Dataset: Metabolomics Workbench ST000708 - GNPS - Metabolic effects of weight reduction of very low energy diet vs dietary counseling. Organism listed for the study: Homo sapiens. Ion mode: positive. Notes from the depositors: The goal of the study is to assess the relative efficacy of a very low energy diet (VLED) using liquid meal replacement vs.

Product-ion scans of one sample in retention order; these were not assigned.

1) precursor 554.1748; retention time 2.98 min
Product m/z    int
207.0312       108
223.0635       250
266.9989       223
281.0523       242
297.0840       63
341.0183       38
355.0710       729
371.1023       1000
519.1422       45
537.1450       82
554.1757       204

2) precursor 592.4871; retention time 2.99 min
Product m/z    int
119.0920       36
279.2335       174
387.3730       37
403.3629       63
415.3274       43
416.3598       46
441.3665       55
445.3387       48
459.3644       72
463.3491       60
521.4314       136
533.2988       35
539.4382       169
539.4731       45
557.4637       1000
575.4353       46
575.4664       985

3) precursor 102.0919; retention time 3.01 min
Product m/z    int
60.0475        1000
60.0840        110
102.0929       642

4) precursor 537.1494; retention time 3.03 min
Product m/z    int
207.0325       96
221.0877       87
223.0621       225
267.0020       472
269.1308       69
274.9939       83
281.0533       456
282.0497       246
341.0136       108
355.0698       824
371.0992       1000
372.9477       287
476.9894       73
481.1410       147
504.1119       85
519.1275       248
520.1426       115
537.1571       335

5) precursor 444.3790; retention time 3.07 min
Product m/z    int
59.0630        408
147.0743       63
185.1093       47
209.1283       60
217.9585       46
310.2116       73
315.1851       73
324.2297       146
363.3741       79
381.3614       87
409.2094       63
427.2472       43
427.2801       43
427.3022       455
427.3252       43
427.3375       71
427.3668       128
444.3759       1000

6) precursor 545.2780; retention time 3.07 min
Product m/z    int
165.0326       60
183.0418       141
229.0026       318
379.1051       109
435.1686       1000
545.2812       360

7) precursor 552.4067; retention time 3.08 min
Product m/z    int
124.9984       41
184.0736       498
281.0612       22
498.4460       31
516.4448       30
517.4261       15
534.3804       40
534.4095       19
534.4576       81
552.4036       1000

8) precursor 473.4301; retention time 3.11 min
Product m/z    int
59.0606        362
88.1126        1000
128.0603       52
413.2748       464
473.4233       927

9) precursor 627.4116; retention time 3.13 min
Product m/z    int
203.1427       41
219.1735       1000
432.3975       35
434.3751       53
567.2631       33
610.4012       104
627.4124       647

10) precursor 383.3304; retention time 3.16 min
Product m/z    int
323.2254       1000
383.3295       262

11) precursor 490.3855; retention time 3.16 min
Product m/z    int
83.0896        28
100.1131       637
171.1139       32
309.2370       75
328.2958       33
329.2504       33
369.2640       35
370.2709       35
370.2916       62
391.2813       88
430.2543       38
430.3018       51
430.3331       117
455.3443       127
455.3808       39
473.1581       53
473.3423       53
490.3872       1000

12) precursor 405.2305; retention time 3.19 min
Product m/z    int
67.0569        21
95.0876        34
235.2468       53
293.2379       133
321.2700       15
323.2262       280
327.2848       307
345.1076       48
345.2216       32
345.3025       128
405.2279       1000

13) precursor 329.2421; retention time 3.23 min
Product m/z    int
80.9839        44
97.0993        18
98.9851        426
174.9910       148
176.9860       77
250.2043       28
251.0004       91
252.9939       185
270.1352       33
312.3205       31
329.2423       1000

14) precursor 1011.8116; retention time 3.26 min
Product m/z    int
309.2121       77
667.5168       991
727.5420       101
951.5991       34
1011.8074      1000

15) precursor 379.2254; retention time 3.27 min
Product m/z    int
127.0825       117
170.1099       51
258.9528       230
258.9726       63
336.1689       95
336.2194       71
338.2039       1000
379.2300       114

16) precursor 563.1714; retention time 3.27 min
Product m/z    int
117.0089       101
147.1094       7
323.2274       25
417.1638       20
451.0476       13
503.1936       40
507.1018       9
533.1425       13
533.1623       106
563.1747       1000

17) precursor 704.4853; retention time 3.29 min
Product m/z    int
184.0727       210
641.4764       95
641.5056       19
644.4581       568
644.4976       65
704.4868       1000

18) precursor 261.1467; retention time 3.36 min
Product m/z    int
98.9754        1000
99.9782        239
140.0007       232
141.0029       199
141.0397       267
143.0533       66
158.9948       118
159.0326       257
160.0001       215
160.0372       242
200.9352       68
200.9688       88
201.0194       102
201.0638       149
201.0884       180
219.1264       85
220.0570       67
244.1955       75

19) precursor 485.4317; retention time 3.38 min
Product m/z    int
100.1134       534
172.9778       158
225.0640       150
323.2257       360
323.2682       144
324.2217       360
326.2851       627
365.2174       255
382.3628       313
412.2703       163
425.2755       165
432.3829       250
450.3392       142
450.4111       227
467.3478       144
468.3436       462
468.4011       144
485.4336       1000

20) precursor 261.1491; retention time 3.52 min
Product m/z    int
71.9545        65
98.9762        1000
99.9772        153
99.9882        94
139.0068       75
140.0013       227
140.9626       187
141.0093       137
141.0428       96
151.0824       63
158.9967       64
159.0323       263
159.0473       107
159.9943       264
160.0357       135
200.0540       72
201.0124       145
201.0632       320

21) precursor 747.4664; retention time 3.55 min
Product m/z    int
177.0864       71
276.0974       167
400.1462       71
400.1566       67
438.2004       191
456.2120       103
506.1905       559
506.2261       68
562.2492       424
562.2744       164
600.3060       154
618.3148       1000
674.3776       413
674.4152       112
687.2794       66
729.5345       121
730.4313       262
747.4574       571

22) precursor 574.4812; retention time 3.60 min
Product m/z    int
277.2182       159
279.2297       191
373.3099       42
455.3541       39
473.3590       109
487.3753       40
521.4437       82
539.4456       149
556.4453       31
557.4583       1000
574.4759       907

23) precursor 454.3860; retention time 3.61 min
Product m/z    int
221.2280       42
279.2355       101
301.1378       43
373.3443       32
401.3382       157
413.2661       1000
419.3528       224
437.3625       146

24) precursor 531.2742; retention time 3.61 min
Product m/z    int
103.0529       18
119.0859       494
133.0659       137
135.0754       16
135.0844       16
235.1436       59
243.0965       67
307.1103       51
397.2036       102
411.1683       27
411.2014       82
531.2718       1000

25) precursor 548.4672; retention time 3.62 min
Product m/z    int
119.0852       291
133.0627       59
251.1987       93
263.1304       81
279.2276       97
313.2463       35
397.1987       101
411.1754       49
489.2461       36
531.2720       1000
531.4380       210
548.4621       217

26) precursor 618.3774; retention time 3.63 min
Product m/z    int
88.1117        240
320.1969       13
381.2922       14
558.2059       172
558.3694       34
600.5534       18
618.3811       1000

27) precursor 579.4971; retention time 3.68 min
Product m/z    int
263.2186       50
279.2260       46
300.2008       62
401.3415       66
415.2504       30
419.3348       30
525.4662       84
543.4799       160
544.4850       55
559.7070       39
561.4890       993
562.4882       117
577.6608       31
579.4988       1000

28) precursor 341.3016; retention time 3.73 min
Product m/z    int
57.0752        41
71.0886        115
81.0743        49
100.1226       73
150.0627       44
152.0602       67
165.0656       314
167.0798       47
168.0802       23
176.2288       48
221.0159       81
237.0789       28
258.1377       87
265.0694       148
306.2523       63
341.3046       1000

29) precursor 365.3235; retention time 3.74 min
Product m/z    int
84.0916        40
99.0718        15
155.0000       27
222.1136       76
264.1354       71
365.3250       1000

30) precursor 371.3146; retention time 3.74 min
Product m/z    int
101.0643       304
111.0424       285
129.0561       1000
147.0671       287
241.1756       41
259.2008       254

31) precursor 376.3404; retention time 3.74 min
Product m/z    int
95.0913        49
255.9611       60
256.9768       31
267.2684       274
285.2762       69
341.3085       1000
359.3147       479
359.3549       82
376.3398       138

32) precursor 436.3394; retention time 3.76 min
Product m/z    int
71.0861        23
113.1348       31
149.0234       622
167.0322       80
240.1345       23
271.9695       43
279.1643       97
391.2853       580
391.3060       75
418.3688       23
419.3784       30
436.3408       1000

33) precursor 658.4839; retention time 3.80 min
Product m/z    int
88.1160        13
100.1152       14
133.0626       52
147.1163       13
177.0900       344
221.1070       21
317.1769       25
459.2594       96
573.4434       25
597.3965       42
598.4086       165
598.4327       35
658.4870       1000

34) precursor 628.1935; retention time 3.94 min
Product m/z    int
207.0316       81
223.0620       265
266.9981       253
281.0496       216
297.0815       73
341.0171       188
355.0699       933
371.1009       1000
429.0889       174
445.1160       324
593.1567       76
611.1642       50
628.1930       646

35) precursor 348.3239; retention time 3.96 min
Product m/z    int
86.0980        69
98.9855        233
113.0601       176
174.9926       91
176.9893       129
183.9905       54
201.1126       55
239.2417       54
252.9972       218
254.9945       92
313.2389       42
313.2733       129
313.2923       49
331.0026       655
331.2440       69
331.2840       48
331.3139       55
348.3278       1000

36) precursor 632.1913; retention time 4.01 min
Product m/z    int
209.0309       87
225.0558       133
269.0022       111
283.0482       100
342.0105       111
357.0648       464
358.0713       342
359.0618       454
372.1011       145
373.0988       399
374.0964       195
375.0961       357
432.0804       94
433.0905       138
446.1137       143
449.1167       104
597.1437       175
632.1962       1000

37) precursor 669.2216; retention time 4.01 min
Product m/z    int
59.0642        1000
279.1539       202

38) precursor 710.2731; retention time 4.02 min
Product m/z    int
100.1137       1000
135.0538       36
135.0617       278
135.0715       109
197.0790       146
537.0203       941
537.0424       675
587.2391       303
599.0250       968
599.0508       127
615.0742       310
625.4064       391
648.2528       159
666.4254       161

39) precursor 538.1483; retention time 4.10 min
Product m/z    int
147.0591       67
207.0325       439
223.0629       861
223.0889       60
265.0190       70
281.0527       1000
281.0732       100
283.0437       150
297.0876       135
299.0648       103
413.2646       87
415.0240       37
417.8437       38
503.0989       117
505.1101       286
521.1298       420
521.4402       42
538.1537       544

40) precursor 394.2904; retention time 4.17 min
Product m/z    int
71.0892        45
149.0234       643
150.0253       713
151.0303       630
152.0248       66
152.0343       110
168.0508       69
169.0353       151
170.0483       93
195.1197       99
209.1060       103
229.9293       135
271.9735       176
282.1625       120
311.1809       31
359.2982       68
377.3245       311
394.2915       1000

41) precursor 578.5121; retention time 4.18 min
Product m/z    int
280.2346       54
321.2817       36
376.3179       36
419.3830       61
449.3514       63
449.3684       40
459.3929       49
479.3601       35
507.4439       36
525.4639       107
525.4874       31
543.4719       281
543.5165       38
560.4604       38
561.4857       1000
576.6371       45
578.5101       550

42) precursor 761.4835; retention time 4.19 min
Product m/z    int
179.1063       42
219.1742       900
688.3964       36
744.4547       102
761.4850       1000

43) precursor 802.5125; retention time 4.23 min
Product m/z    int
59.0625        23
184.0721       47
280.1501       10
661.4578       7
742.5472       32
784.5760       119
785.4920       8
802.5137       1000

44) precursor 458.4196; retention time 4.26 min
Product m/z    int
88.1125        1000
173.0444       96
283.2573       30
285.1733       40
315.1746       32
397.2960       65
398.2904       554
441.3907       38
458.4196       719

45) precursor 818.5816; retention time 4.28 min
Product m/z    int
184.0725       121
635.4702       27
718.4931       8
759.4500       21
800.5797       159
818.5891       1000

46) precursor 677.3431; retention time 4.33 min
Product m/z    int
59.0627        87
184.0753       34
337.2074       20
614.4130       27
616.1843       38
617.1780       378
617.2325       14
617.3941       151
617.4478       179
619.2662       21
619.2811       41
677.3436       1000

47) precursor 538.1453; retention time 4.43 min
Product m/z    int
190.9993       48
207.0313       550
223.0634       1000
281.0504       967
297.0827       105
299.0579       142
503.1057       97
521.1159       407
538.1460       347

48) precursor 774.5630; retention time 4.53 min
Product m/z    int
184.0733       228
376.3018       43
377.2893       36
436.3094       472
436.3552       25
437.3127       485
756.5507       788
756.6095       24
774.5557       1000

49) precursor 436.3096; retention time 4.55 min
Product m/z    int
149.0216       109
279.1489       33
374.2675       45
376.2883       656
391.2829       119
419.3128       31
436.3099       1000

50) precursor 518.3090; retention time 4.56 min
Product m/z    int
88.1250        23
180.9787       128
180.9967       61
341.0050       115
360.3240       748
360.3599       47
415.0450       34
458.2836       142
518.3051       1000

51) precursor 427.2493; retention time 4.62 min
Product m/z    int
164.9856       149
179.0007       239
194.9963       11
247.0628       110
261.0818       32
329.1434       18
427.2518       1000

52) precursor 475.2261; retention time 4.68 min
Product m/z    int
147.0203       69
335.1796       38
361.0948       37
363.1026       57
417.1612       73
418.1622       253
419.1649       1000
475.2270       581

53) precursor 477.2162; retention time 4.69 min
Product m/z    int
159.0808       33
213.1630       43
215.1425       124
223.0516       188
243.1737       44
271.2041       222
279.1143       315
305.0343       176
335.1770       598
361.0966       423
417.1586       1000
477.2159       67

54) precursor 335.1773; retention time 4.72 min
Product m/z    int
57.0735        45
149.0252       114
159.0775       40
193.0341       44
205.0449       34
213.1636       35
215.0201       70
215.1423       58
243.1704       104
256.1763       51
256.9676       25
271.2073       162
279.1165       178
283.1488       27
305.1725       14
317.1776       42
335.1758       1000

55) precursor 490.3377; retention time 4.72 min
Product m/z    int
100.1123       47
249.0676       123
305.1296       155
361.1921       621
417.1646       58
417.2534       427
473.3197       1000

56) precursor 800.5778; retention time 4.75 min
Product m/z    int
184.0728       215
782.5676       1000
800.5790       671

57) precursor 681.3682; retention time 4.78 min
Product m/z    int
223.0511       55
271.2058       71
279.1145       79
335.1768       130
453.1224       123
509.1845       419
565.2471       434
621.3088       1000
681.3705       61

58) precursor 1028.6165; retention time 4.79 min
Product m/z    int
509.1856       43
565.2451       74
621.3052       1000
638.3331       339
1028.6123      120

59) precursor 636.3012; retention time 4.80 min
Product m/z    int
184.0762       31
281.1010       76
619.2879       1000
619.3290       113
621.2902       735
636.3091       286

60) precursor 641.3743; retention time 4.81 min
Product m/z    int
456.1310       31
511.1920       101
512.1932       153
567.2567       50
568.2578       140
623.3184       34
624.3203       1000

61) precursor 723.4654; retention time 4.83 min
Product m/z    int
102.1281       532
103.1313       108
510.1853       64
566.2524       49
621.3083       153
622.3128       1000

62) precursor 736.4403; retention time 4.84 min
Product m/z    int
116.1095       26
116.1431       326
509.2411       11
547.4730       22
621.3207       70
701.4901       19
736.4415       1000

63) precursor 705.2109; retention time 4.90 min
Product m/z    int
283.0464       80
343.0135       103
344.0145       81
355.0729       93
356.0710       219
357.0646       221
358.0696       107
371.1031       109
372.0994       136
373.1033       95
374.1011       102
430.0822       92
431.0886       117
432.0856       166
447.1186       100
448.1212       102
645.2955       163
705.2075       1000

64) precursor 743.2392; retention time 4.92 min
Product m/z    int
59.0639        74
123.0943       83
184.0694       58
371.0984       55
391.3015       56
602.5308       87
620.9607       53
623.4110       53
623.4323       196
658.4830       55
682.9711       74
683.2366       112
683.3474       37
683.4267       56
711.9883       76
712.2369       95
725.5243       58
743.2395       1000

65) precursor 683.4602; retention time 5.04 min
Product m/z    int
59.0606        154
280.1136       183
454.1218       155
476.4670       159
500.4892       366
566.2681       260
622.3289       182
623.3108       851
623.3365       1000
623.4332       273
624.4929       663
675.5637       189
683.4501       925
683.4670       286

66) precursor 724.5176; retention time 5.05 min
Product m/z    int
184.0744       905
335.2566       208
444.2147       239
513.4348       257
514.4573       902
514.4738       859
515.4452       258
638.4507       215
638.4900       215
639.4612       287
681.5400       222
695.0160       374
695.0331       225
695.5356       225
697.5117       1000
698.5145       626
698.5427       876
707.4130       881

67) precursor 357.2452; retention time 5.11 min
Product m/z    int
93.0646        153
118.9183       130
162.9432       607
222.0225       177
236.2298       183
264.2616       129
348.2447       591
357.2438       1000

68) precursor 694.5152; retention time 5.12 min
Product m/z    int
74.0955        35
86.0967        12
184.0706       13
474.4723       88
474.5056       20
492.4729       91
579.5381       273
579.5673       14
628.3969       31
654.4112       16
664.9771       40
694.5217       1000

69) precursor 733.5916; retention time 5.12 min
Product m/z    int
184.0728       491
414.3028       140
657.5779       32
675.5453       845
715.5632       82
733.5932       1000

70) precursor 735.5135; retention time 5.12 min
Product m/z    int
104.1054       98
184.0804       301
415.3078       261
514.4545       218
552.4589       435
676.4488       583
677.5261       1000
697.5224       972
698.5211       254
705.5162       425

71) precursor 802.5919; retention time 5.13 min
Product m/z    int
184.0732       203
784.5846       1000
802.5913       756

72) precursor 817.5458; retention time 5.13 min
Product m/z    int
163.1115       64
179.1078       81
219.1735       233
364.1870       46
470.2289       127
526.2944       103
576.2717       32
582.3421       31
632.3244       109
632.3641       15
688.3945       411
688.4454       16
713.4796       19
713.5017       17
744.4539       183
800.5129       93
800.5424       59
817.5456       1000

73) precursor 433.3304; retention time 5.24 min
Product m/z    int
57.0747        54
71.0878        420
85.1036        98
149.0231       664
162.9488       45
275.1689       118
341.1795       263
349.1879       133
381.2444       208
433.3365       1000

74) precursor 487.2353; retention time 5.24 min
Product m/z    int
147.0198       95
147.1130       46
165.0289       123
228.9940       62
361.1006       201
417.1570       1000
487.2407       492
